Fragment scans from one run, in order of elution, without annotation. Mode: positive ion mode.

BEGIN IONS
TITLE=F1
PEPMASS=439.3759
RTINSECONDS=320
165.0858 153
185.1270 162
289.1710 405
439.3760 999
END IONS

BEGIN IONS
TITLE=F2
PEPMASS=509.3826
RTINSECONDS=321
207.1406 999
223.0491 90
241.0618 187
253.1426 288
END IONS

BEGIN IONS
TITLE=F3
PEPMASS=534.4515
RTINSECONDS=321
88.1134 999
363.1781 47
439.1305 258
END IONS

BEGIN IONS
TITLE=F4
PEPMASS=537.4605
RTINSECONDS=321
113.0569 349
207.1328 315
208.1436 474
209.1395 158
236.1413 337
469.3567 712
519.4365 749
520.1525 999
537.4626 762
END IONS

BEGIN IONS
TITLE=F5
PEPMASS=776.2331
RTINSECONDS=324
147.0646 11
207.0347 14
221.0813 12
223.0631 45
266.9975 55
281.0510 150
297.0836 45
324.9807 9
326.9627 9
341.0172 164
355.0695 386
371.1004 344
389.1086 17
415.0372 17
429.0874 173
445.1215 179
503.1058 133
519.1359 48
725.1702 13
741.1928 122
776.2336 999
END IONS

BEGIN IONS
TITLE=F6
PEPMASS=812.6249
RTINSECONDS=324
309.2797 46
381.2180 59
467.3613 35
483.3669 77
503.3300 31
505.3620 58
521.3531 37
539.3548 36
589.4822 132
623.5000 43
627.5300 108
635.4387 33
693.4420 77
741.5814 33
743.5821 120
752.5298 99
754.5496 132
759.5886 50
761.5837 98
777.5934 58
794.5533 58
812.6223 999
END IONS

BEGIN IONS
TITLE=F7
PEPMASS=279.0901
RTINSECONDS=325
98.9751 999
123.0022 54
149.0242 652
158.9976 482
159.0337 423
171.0356 43
173.0485 97
201.0473 991
205.0846 164
219.0200 48
219.0592 190
END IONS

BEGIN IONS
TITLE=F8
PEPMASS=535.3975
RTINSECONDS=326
88.1146 14
89.1205 14
139.0782 54
151.1058 37
155.0689 32
165.1300 20
189.1291 28
193.1262 109
207.1368 467
235.1390 171
253.1451 112
398.0558 51
535.3963 999
END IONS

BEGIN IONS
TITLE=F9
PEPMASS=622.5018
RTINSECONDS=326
88.1109 109
223.0550 64
224.0646 163
243.1825 47
271.2025 166
272.2089 75
279.1109 80
280.1186 63
336.1856 51
398.0712 76
453.1323 48
454.1267 248
509.1902 240
510.1895 999
527.2112 139
539.2553 70
557.2541 54
562.3141 54
566.2446 207
566.2587 547
587.3279 74
587.4767 55
END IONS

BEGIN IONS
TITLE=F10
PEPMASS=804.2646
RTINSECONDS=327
184.0735 56
219.1756 23
479.3912 11
505.3310 23
576.2453 37
804.2640 999
END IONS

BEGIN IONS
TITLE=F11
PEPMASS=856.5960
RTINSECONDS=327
59.0705 302
88.1180 164
207.9998 440
283.2683 196
451.2745 93
467.3677 471
493.3849 387
533.4282 403
787.5840 979
820.4393 999
838.6093 126
838.6502 126
END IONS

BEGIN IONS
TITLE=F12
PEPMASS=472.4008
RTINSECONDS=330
59.0609 96
151.0744 92
414.3454 999
472.4034 845
END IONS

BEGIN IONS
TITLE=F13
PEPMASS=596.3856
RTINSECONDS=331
307.1107 13
327.0724 59
383.1149 21
383.1439 106
439.2033 373
439.2320 23
495.2690 251
495.2964 24
551.3282 539
551.3812 43
596.3839 999
END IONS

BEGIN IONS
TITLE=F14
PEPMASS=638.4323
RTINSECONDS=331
88.1127 160
223.0500 37
271.2094 34
279.1155 54
335.1824 30
453.1256 61
509.1888 219
565.2434 173
621.3088 999
638.4324 759
END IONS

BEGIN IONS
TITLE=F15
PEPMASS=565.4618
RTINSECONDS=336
59.0631 186
133.0675 16
135.1182 21
149.1240 17
203.1416 52
303.2275 40
383.0733 27
413.2788 28
429.3747 260
489.3959 682
505.4402 67
509.1986 39
548.3327 43
565.4673 999
END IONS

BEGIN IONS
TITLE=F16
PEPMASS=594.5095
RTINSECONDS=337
88.1133 99
203.0702 29
429.3729 47
451.3564 55
469.3656 999
489.3974 95
559.4384 63
END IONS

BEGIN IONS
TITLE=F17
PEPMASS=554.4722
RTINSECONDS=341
113.0575 65
169.0992 53
209.1055 30
211.1504 59
264.2674 66
313.1645 109
313.1785 425
314.1753 580
314.1870 245
371.0950 118
430.3694 42
487.4484 90
491.4042 317
537.3093 142
537.3251 213
537.4908 190
554.4678 999
END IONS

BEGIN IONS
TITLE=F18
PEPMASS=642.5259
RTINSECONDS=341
93.0727 34
159.1279 29
239.2360 35
261.2209 105
275.0764 31
277.2116 34
313.2716 322
331.1331 88
335.2647 84
351.2566 69
387.1885 123
387.2039 46
467.3749 447
507.4052 999
573.4916 309
589.4842 280
591.4958 238
607.2018 28
607.4807 84
624.5090 42
625.4215 262
642.5316 666
END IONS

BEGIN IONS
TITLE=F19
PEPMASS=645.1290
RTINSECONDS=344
89.0613 25
309.2745 999
419.2259 108
END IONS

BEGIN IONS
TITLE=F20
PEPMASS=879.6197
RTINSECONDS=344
133.0787 15
177.1173 6
283.2534 41
283.2648 66
309.2808 120
331.1660 23
353.3060 16
375.1965 65
385.3302 25
385.3510 17
445.3683 102
446.3521 9
446.3728 115
460.3871 36
602.5234 52
689.5226 44
725.5519 45
844.6057 80
862.6490 25
871.1240 212
879.6277 999
END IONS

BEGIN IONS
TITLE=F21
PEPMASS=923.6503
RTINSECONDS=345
121.1035 28
283.2654 179
309.2704 150
446.3934 18
852.6175 100
915.1203 245
923.6400 999
END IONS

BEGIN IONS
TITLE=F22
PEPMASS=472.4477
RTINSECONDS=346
88.1137 999
132.1389 111
413.2737 49
455.3860 669
472.4443 341
END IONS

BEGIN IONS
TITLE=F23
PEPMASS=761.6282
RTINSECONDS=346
184.0716 106
575.5074 113
576.5068 999
602.5247 31
620.5256 24
703.5692 196
703.5925 74
END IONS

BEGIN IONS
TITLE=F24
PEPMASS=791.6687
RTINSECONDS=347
184.0701 72
283.2620 72
309.2751 266
407.3295 999
602.5234 53
606.5555 269
608.4517 66
650.5159 155
661.4366 83
703.4496 142
703.4870 43
704.5862 71
725.5684 96
732.4601 58
745.5535 88
760.5517 59
774.5443 104
774.5901 90
778.5231 100
783.0725 90
789.0232 45
791.6669 754
END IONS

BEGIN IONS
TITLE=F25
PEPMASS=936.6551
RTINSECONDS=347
133.0910 8
177.1095 11
309.2797 199
507.2907 6
547.4121 7
696.5525 6
928.1483 108
936.6556 999
END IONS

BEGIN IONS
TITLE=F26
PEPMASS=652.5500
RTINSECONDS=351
187.1493 20
219.1794 22
243.1982 39
261.2198 118
335.2584 186
337.2701 46
339.2868 321
467.3806 54
534.3765 46
536.3784 46
599.4981 280
611.4203 102
617.5118 999
621.3069 37
635.5157 38
END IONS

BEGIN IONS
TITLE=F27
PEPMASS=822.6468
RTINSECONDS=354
184.0755 198
227.1238 132
476.3198 167
477.3153 119
491.3860 291
493.3857 473
505.3438 295
523.3648 500
531.3600 164
549.3741 115
549.4877 179
589.4576 106
615.5080 108
617.4944 163
617.5259 244
628.5356 205
769.5833 91
787.6091 999
804.5998 124
804.6607 93
805.6130 563
805.6679 124
END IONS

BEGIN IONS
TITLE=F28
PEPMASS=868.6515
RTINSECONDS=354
313.2718 17
467.3806 69
507.4098 22
521.3918 22
539.3895 61
543.3528 23
561.3848 35
571.4596 39
575.5240 24
589.4733 48
589.5073 24
597.4913 24
732.5574 27
797.6038 18
799.6129 83
808.4674 107
815.5693 37
815.6096 19
850.5131 29
850.6557 72
851.6599 38
868.6451 999
END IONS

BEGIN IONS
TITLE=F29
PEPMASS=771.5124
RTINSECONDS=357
86.1017 27
162.9589 18
184.0717 390
185.0756 39
195.0032 85
466.2926 42
467.3885 47
468.3741 31
498.3630 43
514.2911 33
577.5121 81
599.5090 47
711.6053 39
712.4215 39
712.4525 116
754.5446 40
771.5049 999
END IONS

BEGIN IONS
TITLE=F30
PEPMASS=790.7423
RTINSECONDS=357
184.0736 186
369.3534 156
404.3893 64
603.5297 70
604.5415 138
605.5414 565
649.5190 105
732.5557 999
END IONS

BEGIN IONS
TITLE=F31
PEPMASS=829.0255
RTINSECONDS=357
184.0720 280
310.2704 92
383.2455 269
409.2618 246
479.3654 215
481.3968 115
497.3885 344
521.3585 149
521.3824 237
537.3641 121
575.5167 376
591.5125 127
627.5258 147
645.4875 999
665.5125 101
757.5987 108
759.5900 90
759.6229 216
769.4813 723
769.5289 109
775.5931 673
793.6132 313
END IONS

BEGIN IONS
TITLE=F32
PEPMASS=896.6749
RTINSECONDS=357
151.1109 12
291.1975 5
407.2492 26
507.3705 29
525.4254 22
535.4355 15
539.3552 29
549.4155 56
563.3411 30
569.3837 15
587.3937 31
591.4267 15
597.4953 8
599.4807 23
639.5015 24
811.6638 72
827.6216 64
861.6222 28
861.6432 28
896.6793 999
END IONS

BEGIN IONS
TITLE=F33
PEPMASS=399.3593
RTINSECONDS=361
97.0630 33
109.0647 57
199.0729 176
199.1475 83
207.2084 49
299.1598 44
299.1683 128
338.9623 16
338.9779 93
399.3635 999
END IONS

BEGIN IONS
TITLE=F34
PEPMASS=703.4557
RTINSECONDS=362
184.0739 101
703.4551 999
END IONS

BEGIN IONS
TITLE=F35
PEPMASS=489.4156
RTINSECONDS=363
59.0645 525
169.0871 157
177.0907 535
359.2878 152
383.3817 157
416.3616 492
429.3742 999
431.3656 667
END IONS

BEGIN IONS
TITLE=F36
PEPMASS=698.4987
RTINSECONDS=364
119.0848 162
337.2673 33
362.2400 36
413.3270 52
547.3951 54
557.4832 39
561.3840 36
663.4708 52
681.4766 999
698.5055 619
END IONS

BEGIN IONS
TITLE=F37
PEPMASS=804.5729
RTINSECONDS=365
146.9828 61
309.2781 402
599.5072 98
621.4858 994
717.5773 102
745.4819 999
796.0587 114
801.9624 72
END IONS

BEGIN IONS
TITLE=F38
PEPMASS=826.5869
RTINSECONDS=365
309.2827 162
341.3084 37
459.2199 16
495.3736 16
497.3805 14
511.3532 14
511.3915 19
535.3760 25
535.4022 14
575.5226 17
627.5357 159
627.5602 17
641.5479 22
731.5546 20
739.4578 58
757.5809 17
773.6304 41
791.6068 27
791.6346 49
818.0568 30
818.0709 21
826.5925 999
END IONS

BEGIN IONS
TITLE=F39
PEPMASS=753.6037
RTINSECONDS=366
564.4915 448
612.5226 156
694.5065 663
700.5720 999
725.5847 678
735.5510 512
END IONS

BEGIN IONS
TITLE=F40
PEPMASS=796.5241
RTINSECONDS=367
162.9523 17
184.0670 7
313.2655 6
465.3390 11
467.3864 11
483.3705 44
491.3669 8
505.3419 12
505.3657 31
523.3570 26
523.3811 51
573.4763 17
591.4967 51
613.4434 9
727.5782 9
737.4536 204
737.4988 45
743.6041 28
761.5594 19
761.5989 43
779.6094 44
796.5303 999
END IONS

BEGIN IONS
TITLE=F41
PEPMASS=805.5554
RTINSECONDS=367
146.9822 14
184.0685 10
309.2811 95
310.2844 29
600.5030 14
621.4830 70
622.4896 150
746.4794 135
746.5002 20
759.5840 15
770.5920 42
797.0631 37
803.0453 21
805.5587 999
END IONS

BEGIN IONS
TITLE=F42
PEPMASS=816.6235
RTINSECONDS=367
184.0733 135
758.5706 999
816.6218 211
END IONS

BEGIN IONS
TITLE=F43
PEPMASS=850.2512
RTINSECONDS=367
221.0878 23
223.0628 35
281.0527 79
297.0764 23
341.0243 41
355.0706 350
371.1005 223
389.1203 21
415.0269 21
416.3637 21
417.3706 110
429.0898 189
445.1244 204
503.1071 56
521.3802 67
566.4246 25
577.1304 20
780.5265 24
781.5597 104
815.2183 88
832.7292 245
850.2531 999
END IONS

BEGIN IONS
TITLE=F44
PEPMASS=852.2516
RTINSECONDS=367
151.0755 80
267.0023 51
283.0569 61
297.0851 70
341.0142 71
342.0278 69
355.0700 184
356.0718 177
357.0726 135
371.1020 68
372.1173 49
373.1023 61
417.3768 781
418.3773 636
429.0930 99
431.0858 65
434.3982 124
435.4070 85
575.5139 68
817.2177 146
817.5933 63
852.2527 999
END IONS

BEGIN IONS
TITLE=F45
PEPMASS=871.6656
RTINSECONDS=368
184.0757 20
313.2680 20
438.3748 13
454.3542 24
467.3644 13
502.3377 45
522.3927 19
540.4059 69
549.2492 12
563.3890 53
564.3922 89
575.5081 45
576.5095 25
592.4818 20
603.5322 41
615.2654 16
758.5828 17
784.5917 102
784.6406 14
811.4991 63
811.5238 27
871.6649 999
END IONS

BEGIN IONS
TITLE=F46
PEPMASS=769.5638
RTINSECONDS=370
184.0724 999
185.0775 139
439.3490 99
440.3485 198
575.4880 189
586.4796 76
597.4838 39
597.5070 116
710.4889 42
710.5134 84
721.4709 127
724.4217 170
734.5540 171
758.5378 130
758.5732 766
END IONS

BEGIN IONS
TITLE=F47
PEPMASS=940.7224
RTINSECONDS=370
184.0724 558
547.4677 641
640.2679 139
755.5554 452
780.5570 459
809.6202 936
887.7021 817
905.6682 330
922.6771 999
922.6993 832
END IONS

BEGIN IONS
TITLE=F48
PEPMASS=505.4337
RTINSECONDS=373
59.0629 460
165.0888 27
177.0872 15
403.3541 43
429.3537 48
429.3755 163
445.3828 61
505.4321 999
END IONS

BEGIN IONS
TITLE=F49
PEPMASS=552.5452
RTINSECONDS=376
59.0641 64
233.1873 21
257.2091 45
279.2414 70
313.2772 98
429.3656 86
489.3853 61
489.3969 277
503.4439 94
517.4370 253
552.5428 999
END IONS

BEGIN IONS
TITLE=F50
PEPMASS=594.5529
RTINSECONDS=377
59.0619 135
391.2757 38
518.4869 199
559.4341 287
577.4941 93
594.5555 999
END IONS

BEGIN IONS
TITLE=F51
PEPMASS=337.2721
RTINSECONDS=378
59.0668 26
67.0541 28
81.0719 91
95.0889 33
109.1017 35
216.9514 49
222.7976 33
222.9082 50
227.1883 84
263.2424 36
279.0978 84
337.2720 999
END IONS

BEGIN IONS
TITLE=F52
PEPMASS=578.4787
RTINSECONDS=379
97.1036 70
137.1302 42
205.1566 102
233.1894 81
261.2202 86
279.2307 297
287.2400 120
307.2318 187
311.2580 999
311.2824 31
543.4294 477
543.4525 468
561.4604 547
561.4907 169
578.4871 815
END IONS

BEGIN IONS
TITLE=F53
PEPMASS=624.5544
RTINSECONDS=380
88.0787 122
88.1130 877
283.2616 292
589.4984 999
607.4448 427
END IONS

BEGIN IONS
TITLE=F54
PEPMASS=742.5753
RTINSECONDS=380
184.0733 184
601.5199 686
742.5676 999
END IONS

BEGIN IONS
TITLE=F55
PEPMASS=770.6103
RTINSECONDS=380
579.5314 176
580.5410 236
581.5419 999
753.5560 80
END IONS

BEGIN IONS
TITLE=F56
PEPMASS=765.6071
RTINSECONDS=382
579.5335 164
580.5381 999
706.4877 30
END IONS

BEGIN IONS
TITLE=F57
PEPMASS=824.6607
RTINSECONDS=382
184.0737 117
227.1334 22
433.2934 24
489.3396 27
507.3698 32
509.3820 36
523.3726 28
589.4664 31
755.6145 63
761.6049 23
766.5722 999
771.6370 24
789.6247 29
806.6376 37
824.6486 863
END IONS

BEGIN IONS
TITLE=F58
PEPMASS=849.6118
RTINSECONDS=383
311.2867 29
327.2881 41
537.3757 35
618.5200 23
733.4613 25
734.5789 111
789.5015 999
832.5818 26
841.1110 53
849.6176 406
END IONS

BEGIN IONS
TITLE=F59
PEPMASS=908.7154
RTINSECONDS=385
277.2131 29
503.3430 38
505.3859 29
545.4679 40
547.4673 40
561.4493 30
563.4536 51
583.4389 93
587.4778 62
599.4377 31
631.5719 145
645.4751 44
745.5596 35
755.5956 24
759.5485 35
837.6392 50
839.6644 43
839.6960 317
855.6718 138
873.6781 152
891.5997 115
908.7177 999
END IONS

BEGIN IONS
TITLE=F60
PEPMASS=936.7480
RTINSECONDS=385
277.2179 28
545.3906 33
573.4910 48
589.4875 130
605.4819 31
611.4678 26
627.4611 96
645.4726 40
725.5778 21
727.5879 27
753.5995 27
761.5873 47
764.5588 30
765.5926 23
767.6168 27
783.6219 97
849.6989 95
865.6954 162
867.7093 162
883.7043 280
901.7131 42
936.7465 999
END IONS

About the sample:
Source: Homo sapiens
Material: white adipose tissue
Method: positive ion mode
Treatment: vehicle control (untreated)
Study: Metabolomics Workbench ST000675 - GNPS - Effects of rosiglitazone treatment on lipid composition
